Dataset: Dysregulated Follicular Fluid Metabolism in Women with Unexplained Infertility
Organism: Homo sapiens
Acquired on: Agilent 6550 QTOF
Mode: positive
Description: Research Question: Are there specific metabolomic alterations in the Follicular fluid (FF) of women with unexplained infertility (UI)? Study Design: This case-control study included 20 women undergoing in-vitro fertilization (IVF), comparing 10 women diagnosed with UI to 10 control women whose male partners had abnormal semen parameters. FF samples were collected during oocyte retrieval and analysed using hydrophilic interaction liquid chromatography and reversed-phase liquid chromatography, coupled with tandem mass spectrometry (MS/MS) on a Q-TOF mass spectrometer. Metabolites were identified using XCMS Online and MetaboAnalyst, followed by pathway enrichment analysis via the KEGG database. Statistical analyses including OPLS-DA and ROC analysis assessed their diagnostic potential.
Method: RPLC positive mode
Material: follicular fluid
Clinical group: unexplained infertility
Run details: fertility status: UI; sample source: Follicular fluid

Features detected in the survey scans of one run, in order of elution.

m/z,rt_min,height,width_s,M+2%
620.3901,9.43,3.8e3,14,-
815.5018,9.43,3.6e3,26,-
476.3651,9.43,3.6e3,20,-
789.9912,9.43,3.4e3,30,-
426.3027,9.43,3.3e3,14,-
576.2715,9.43,3.2e3,23,-
736.5088,9.43,3.1e3,23,-
623.2443,9.43,3.1e3,17,-
363.2861,9.43,2.9e3,14,-
448.3426,9.43,2.8e3,19,-
411.2820,9.43,2.7e3,26,-
255.2067,9.43,2.4e3,29,-
359.2899,9.43,2.4e3,11,-
453.3603,9.43,2.4e3,13,-
553.3217,9.43,2.4e3,33,-
489.2206,9.43,2.4e3,16,-
381.2001,9.43,2.3e3,13,-
355.2781,9.43,2.3e3,16,-
838.5756,9.43,2.3e3,17,-
369.3779,9.43,2.3e3,17,-
109.0630,9.43,2.3e3,23,-
247.2379,9.43,2.0e3,19,-
369.2352,9.43,2.0e3,14,-
208.1293,9.43,1.9e3,29,-
884.5816,9.43,1.7e3,11,-
413.2997,9.47,1.5e4,29,-
628.3920,9.47,1.2e4,12,-
504.2995,9.47,1.1e4,20,-
331.2570,9.47,1.0e4,29,-
374.3569,9.47,8.9e3,26,-
584.4642,9.47,8.2e3,32,-
297.2161,9.47,7.7e3,64,-
698.3491,9.47,7.7e3,29,-
464.3073,9.47,7.6e3,30,-
394.3285,9.47,6.2e3,19,-
425.2974,9.47,5.7e3,21,-
492.3378,9.47,5.2e3,23,-
324.3206,9.47,5.1e3,45,-
465.3510,9.47,4.8e3,23,-
441.3089,9.47,4.6e3,16,-
642.4711,9.47,4.3e3,33,-
375.2849,9.47,4.3e3,21,-
314.3366,9.47,4.1e3,21,-
465.3012,9.47,3.8e3,21,-
271.2011,9.47,3.7e3,54,-
358.2235,9.47,3.6e3,37,-
777.4865,9.47,3.5e3,37,-
307.2581,9.47,3.5e3,45,-
254.2795,9.47,3.4e3,21,-
379.2459,9.47,3.3e3,16,-
443.2718,9.47,3.2e3,41,-
431.3095,9.47,3.0e3,30,-
776.5598,9.47,2.8e3,32,-
670.3197,9.47,2.8e3,19,-
407.3073,9.47,2.7e3,30,-
547.1525,9.47,2.6e3,19,-
418.3293,9.47,2.5e3,26,-
318.2456,9.47,2.4e3,39,-
393.2956,9.47,2.3e3,16,-
328.3147,9.47,2.3e3,16,-
488.3627,9.47,2.3e3,17,-
606.3023,9.47,2.2e3,36,-
272.1240,9.47,2.2e3,36,-
344.2731,9.47,2.2e3,33,-
558.3448,9.47,2.1e3,16,-
537.3066,9.47,2.1e3,29,-
117.0683,9.47,2.1e3,36,-
433.3234,9.47,2.1e3,33,-
396.3009,9.47,2.0e3,21,-
490.2836,9.47,2.0e3,19,-
361.2685,9.47,2.0e3,26,-
121.0987,9.47,2.0e3,23,-
403.3129,9.47,2.0e3,23,-
536.3620,9.54,1.8e4,29,-
284.2895,9.54,1.3e4,23,-
332.3257,9.54,8.5e3,29,-
487.3317,9.54,5.1e3,48,-
409.3329,9.54,4.2e3,20,-
542.8302,9.54,3.9e3,26,-
107.0432,9.54,3.7e3,45,-
357.2751,9.54,3.7e3,33,-
590.3696,9.54,3.5e3,16,-
355.2220,9.54,3.4e3,20,-
746.5486,9.54,3.3e3,20,-
463.3324,9.54,3.1e3,29,-
377.2993,9.54,3.1e3,26,-
402.3862,9.54,2.9e3,19,-
313.2106,9.54,2.8e3,48,-
790.5739,9.54,2.5e3,20,-
372.3400,9.54,2.5e3,23,-
859.5277,9.54,2.5e3,20,-
446.3762,9.54,2.4e3,26,-
308.1207,9.54,2.4e3,26,-
363.3175,9.54,2.3e3,19,-
375.3173,9.54,2.2e3,33,-
675.2726,9.54,2.0e3,17,-
427.2461,9.54,1.9e3,14,-
490.3519,9.54,1.9e3,22,-
344.2156,9.54,1.8e3,29,-
898.5968,9.59,1.1e4,30,-
650.4056,9.59,1.0e4,10,-
400.3706,9.59,8.2e3,23,-
393.3396,9.59,7.6e3,23,-
628.4895,9.59,7.0e3,30,-
334.3046,9.59,4.9e3,26,-
428.3093,9.59,4.9e3,26,-
686.4967,9.59,3.8e3,26,-
273.1081,9.59,3.4e3,20,-
804.0065,9.59,3.0e3,16,-
780.5327,9.59,2.5e3,26,-
313.1649,9.59,2.3e3,26,-
824.5604,9.59,1.9e3,17,-
790.9998,9.64,8.3e3,29,-
598.3775,9.64,8.1e3,36,-
466.3227,9.64,7.0e3,23,-
598.2857,9.64,5.8e3,41,-
340.3154,9.64,5.1e3,33,-
293.2788,9.64,2.9e3,17,-
730.5229,9.64,2.7e3,20,-
575.3801,9.64,2.7e3,33,-
429.4329,9.64,2.3e3,16,-
802.9980,9.64,2.2e3,20,-
784.0070,9.64,2.1e3,13,-
333.2734,9.71,1.8e4,27,-
281.6585,9.71,1.6e4,27,-
311.3027,9.71,1.4e4,29,-
805.0148,9.71,1.3e4,23,-
534.3825,9.71,1.0e4,36,-
454.3818,9.71,6.2e3,24,-
942.6224,9.71,6.2e3,32,-
672.4183,9.71,5.7e3,13,-
310.6790,9.71,5.2e3,29,-
672.5150,9.71,4.7e3,29,-
342.3671,9.71,4.7e3,24,-
402.3390,9.71,4.6e3,54,-
608.3145,9.71,4.4e3,36,-
311.1802,9.71,4.3e3,32,-
312.3570,9.71,4.0e3,20,-
564.3754,9.71,3.3e3,27,-
462.2788,9.71,2.1e3,43,-
551.8247,9.71,2.1e3,13,-
834.5965,9.71,1.9e3,13,-
553.2697,9.71,1.9e3,13,-
535.3472,9.76,6.4e3,29,-
460.8071,9.76,3.7e3,14,-
716.5403,9.76,3.4e3,23,-
797.0241,9.76,3.3e3,13,-
421.3595,9.76,3.2e3,29,-
396.3405,9.76,2.9e3,31,-
411.3555,9.76,2.6e3,17,-
365.3332,9.76,2.2e3,26,-
342.2585,9.76,2.1e3,46,-
336.3206,9.80,1.5e4,38,-
228.1920,9.80,9.7e3,26,-
325.3050,9.80,8.4e3,41,-
365.3001,9.80,6.0e3,15,-
418.2439,9.80,5.5e3,22,-
362.1821,9.80,3.8e3,17,-
175.1448,9.80,3.7e3,41,-
193.1549,9.80,3.4e3,36,-
986.6484,9.80,3.3e3,25,-
861.4823,9.86,7.3e3,20,-
600.3930,9.86,5.7e3,28,-
319.2941,9.86,5.5e3,31,-
947.5910,9.86,3.8e3,12,-
430.3281,9.86,2.7e3,32,-
445.3225,9.86,2.7e3,43,-
113.1307,9.86,2.5e3,14,-
697.4404,9.86,2.0e3,13,-
436.3378,9.92,1.7e4,45,-
951.5174,9.92,7.1e3,28,-
599.8035,9.92,6.5e3,19,-
326.3728,9.92,5.5e3,22,-
489.3477,9.92,4.4e3,44,-
847.4674,9.92,3.8e3,16,-
467.3678,9.92,3.4e3,25,-
525.1735,9.96,1.5e4,18,-
695.3411,9.96,1.0e4,23,-
491.3649,9.96,9.5e3,33,-
656.8006,9.96,9.5e3,18,-
469.3828,9.96,9.3e3,25,-
675.2521,9.96,8.9e3,23,-
535.4456,9.96,6.4e3,28,-
680.3392,9.96,5.2e3,23,-
917.9489,9.96,5.0e3,16,-
977.4251,9.96,4.0e3,13,-
397.2341,9.96,3.0e3,13,-
121.0261,9.96,3.0e3,20,-
393.0794,9.96,3.0e3,13,-
370.3981,10.03,1.4e4,25,-
986.4839,10.03,1.2e4,15,-
988.9619,10.03,9.6e3,15,-
368.3459,10.03,8.1e3,25,-
657.3103,10.03,7.8e3,15,-
694.3535,10.03,5.8e3,23,-
717.3244,10.03,5.6e3,18,-
643.2833,10.03,5.4e3,15,-
716.3370,10.03,5.3e3,23,-
576.3917,10.03,5.3e3,31,-
312.3207,10.07,1.5e4,28,-
536.4009,10.07,1.2e4,36,-
561.4034,10.07,1.0e4,36,-
469.3209,10.07,9.6e3,33,-
282.2743,10.07,9.2e3,21,-
996.6076,10.07,8.6e3,19,-
254.2441,10.07,7.8e3,18,-
240.2282,10.07,7.1e3,16,-
537.4056,10.07,7.1e3,31,-
296.2903,10.07,6.8e3,16,-
311.2950,10.07,5.1e3,11,-
515.3201,10.07,4.9e3,19,-
268.2590,10.11,9.2e3,18,-
763.3867,10.11,6.8e3,25,46
515.3619,10.11,5.6e3,25,-
226.2126,10.11,5.5e3,16,-
560.3749,10.11,4.9e3,25,-
539.2480,10.18,1.6e4,17,-
451.3702,10.18,1.6e4,30,-
584.3036,10.18,1.6e4,17,-
473.3114,10.18,1.5e4,19,-
501.3859,10.18,1.5e4,39,-
554.4321,10.18,1.4e4,30,-
517.3795,10.18,1.4e4,27,-
437.3524,10.18,1.4e4,33,-
431.3448,10.18,1.3e4,30,-
381.3088,10.18,1.1e4,26,-
541.3783,10.18,1.1e4,30,-
473.3523,10.18,9.9e3,27,-
459.3385,10.18,9.4e3,21,-
471.3388,10.18,8.8e3,24,-
413.3332,10.18,8.0e3,39,-
441.3245,10.18,7.7e3,21,-
296.3258,10.18,7.1e3,16,-
495.4010,10.18,6.8e3,19,-
529.5220,10.18,6.5e3,16,-
543.3930,10.22,1.8e4,23,-
475.3706,10.22,1.7e4,32,-
401.3365,10.22,1.7e4,109,-
441.2913,10.22,1.7e4,15,-
270.2384,10.22,1.6e4,20,-
312.1547,10.22,1.6e4,39,-
477.3875,10.22,1.6e4,32,-
407.3769,10.22,1.6e4,25,-
317.2396,10.22,1.5e4,89,-
393.3293,10.22,1.3e4,17,-
543.3199,10.22,1.2e4,37,-
387.3196,10.22,1.1e4,23,-
823.5923,10.22,1.1e4,14,-
368.3814,10.22,1.0e4,26,-
455.3414,10.22,1.0e4,17,-
411.3709,10.22,1.0e4,25,-
395.3811,10.22,9.7e3,17,-
453.3970,10.22,9.3e3,26,-
426.3651,10.22,8.8e3,30,-
301.1377,10.22,8.3e3,36,-
482.4096,10.22,8.3e3,14,-
483.3670,10.22,7.8e3,33,-
512.4154,10.22,7.8e3,27,-
397.3415,10.22,7.6e3,34,-
424.4075,10.22,7.6e3,12,-
474.4406,10.22,7.1e3,14,-
149.0204,10.22,7.0e3,39,-
201.0500,10.22,6.4e3,66,-
302.3001,10.22,6.1e3,86,-
255.0801,10.22,5.9e3,25,-
443.3430,10.22,5.8e3,27,-
454.4014,10.22,5.6e3,17,-
584.4790,10.27,1.8e4,26,-
464.4000,10.27,1.2e4,14,-
393.3664,10.27,1.2e4,23,-
445.3599,10.27,1.2e4,29,-
443.3828,10.27,1.0e4,26,-
578.4119,10.27,8.8e3,20,-
494.4112,10.27,7.9e3,17,-
387.1787,10.27,7.1e3,43,-
479.4076,10.27,7.0e3,16,-
377.3709,10.27,7.0e3,17,-
514.4375,10.27,6.9e3,30,-
181.1552,10.27,6.9e3,15,-
389.3706,10.27,6.6e3,25,-
535.3882,10.27,6.6e3,57,-
508.4324,10.27,6.5e3,16,-
142.9988,10.27,6.5e3,54,-
534.3668,10.27,6.2e3,11,-
486.4003,10.27,6.1e3,17,-
437.1868,10.27,6.1e3,32,-
235.1754,10.27,5.3e3,24,-
486.2610,10.27,5.1e3,12,-
368.2754,10.27,5.0e3,23,-
576.2721,10.27,5.0e3,17,-
447.3402,10.32,1.7e4,42,-
582.4644,10.32,1.7e4,24,-
584.2538,10.32,1.7e4,26,-
654.5242,10.32,1.7e4,14,-
652.5377,10.32,1.6e4,20,-
105.0681,10.32,1.5e4,35,-
115.0521,10.32,1.5e4,50,-
510.4417,10.32,1.3e4,20,-
656.5342,10.32,1.3e4,21,-
459.3738,10.32,1.2e4,32,-
449.3882,10.32,1.2e4,23,-
569.4105,10.32,1.2e4,16,-
470.4425,10.32,1.1e4,39,-
461.3895,10.32,1.1e4,24,-
466.4150,10.32,1.0e4,23,-
498.4432,10.32,1.0e4,27,-
423.3731,10.32,1.0e4,21,-
452.4005,10.32,9.7e3,11,-
163.1453,10.32,9.0e3,26,-
341.3538,10.32,9.0e3,14,-
554.4676,10.32,8.9e3,14,-
478.3870,10.32,8.7e3,26,-
463.4061,10.32,8.6e3,20,-
613.4342,10.32,8.6e3,24,-
629.4650,10.32,7.7e3,23,-
207.1706,10.32,6.6e3,20,-
123.0783,10.32,6.3e3,32,-
433.3252,10.32,6.2e3,14,-
587.4223,10.32,6.1e3,18,-
500.4507,10.32,5.0e3,20,-
375.3558,10.32,4.8e3,15,-
419.2284,10.36,1.7e4,20,-
487.4070,10.36,1.7e4,20,-
589.4372,10.36,1.7e4,27,-
277.2116,10.36,1.7e4,25,-
317.2622,10.36,1.6e4,17,-
223.1655,10.36,1.5e4,27,-
363.1662,10.36,1.5e4,23,-
488.3942,10.36,1.4e4,11,-
109.0993,10.36,1.2e4,37,-
461.3551,10.36,1.2e4,29,-
571.4256,10.36,1.2e4,31,-
463.3693,10.36,1.1e4,51,-
550.4701,10.36,1.1e4,20,-
439.3719,10.36,1.1e4,14,-
485.3862,10.36,1.1e4,29,-
851.6237,10.36,1.0e4,14,-
469.3929,10.36,9.8e3,17,-
492.3966,10.36,9.8e3,26,-
295.2217,10.36,9.6e3,23,-
556.4281,10.36,9.4e3,14,-
123.1146,10.36,9.3e3,30,-
472.4274,10.36,9.0e3,14,-
772.6015,10.36,8.6e3,14,-
728.5767,10.36,8.6e3,11,-
427.3716,10.36,7.8e3,17,-
445.3950,10.36,7.4e3,20,-
161.1297,10.36,7.1e3,30,-
741.5433,10.36,6.9e3,23,-
459.4087,10.36,6.8e3,16,-
128.0597,10.36,6.6e3,53,-
175.1448,10.36,6.6e3,17,-
452.4368,10.36,6.2e3,11,-
135.0776,10.36,6.1e3,32,-
205.1551,10.36,6.1e3,21,-
147.1139,10.36,6.1e3,15,-
145.0987,10.36,5.9e3,45,-
131.0834,10.36,5.9e3,23,-
189.1605,10.36,5.8e3,23,-
251.0424,10.36,5.8e3,11,-
133.0987,10.36,5.6e3,29,-
253.2483,10.41,1.7e4,20,-
565.4427,10.41,1.6e4,20,-
555.4364,10.41,1.3e4,30,-
489.4230,10.41,1.2e4,17,-
600.5101,10.41,1.2e4,17,-
528.4812,10.41,1.0e4,26,-
595.4269,10.41,1.0e4,14,-
389.3351,10.41,1.0e4,32,-
313.2688,10.41,1.0e4,28,-
527.3937,10.41,9.0e3,20,-
437.4262,10.41,8.6e3,15,-
816.6286,10.41,8.5e3,12,-
487.4406,10.41,8.4e3,23,-
554.5041,10.41,7.6e3,32,-
694.5466,10.41,6.4e3,14,-
135.1142,10.41,6.3e3,37,-
461.4256,10.41,6.1e3,17,-
634.4902,10.41,6.0e3,26,-
149.1298,10.41,6.0e3,39,-
121.0989,10.41,5.8e3,32,-
137.1299,10.41,5.7e3,17,-
377.3328,10.41,5.6e3,42,-
670.5529,10.46,1.7e4,17,-
608.5100,10.46,1.5e4,26,-
426.4602,10.46,1.5e4,17,-
536.4619,10.46,1.5e4,26,-
588.5095,10.46,1.2e4,23,-
582.5004,10.46,1.1e4,26,-
261.2170,10.46,1.1e4,28,-
510.4794,10.46,1.0e4,20,-
118.0862,10.46,1.0e4,41,-
860.6545,10.46,9.9e3,12,-
696.5658,10.46,9.5e3,17,-
492.4340,10.46,8.1e3,20,-
904.6802,10.46,7.7e3,12,-
834.5821,10.46,6.6e3,26,-
243.2065,10.46,6.1e3,20,-
473.4291,10.46,6.0e3,14,-
651.5080,10.46,5.3e3,17,-
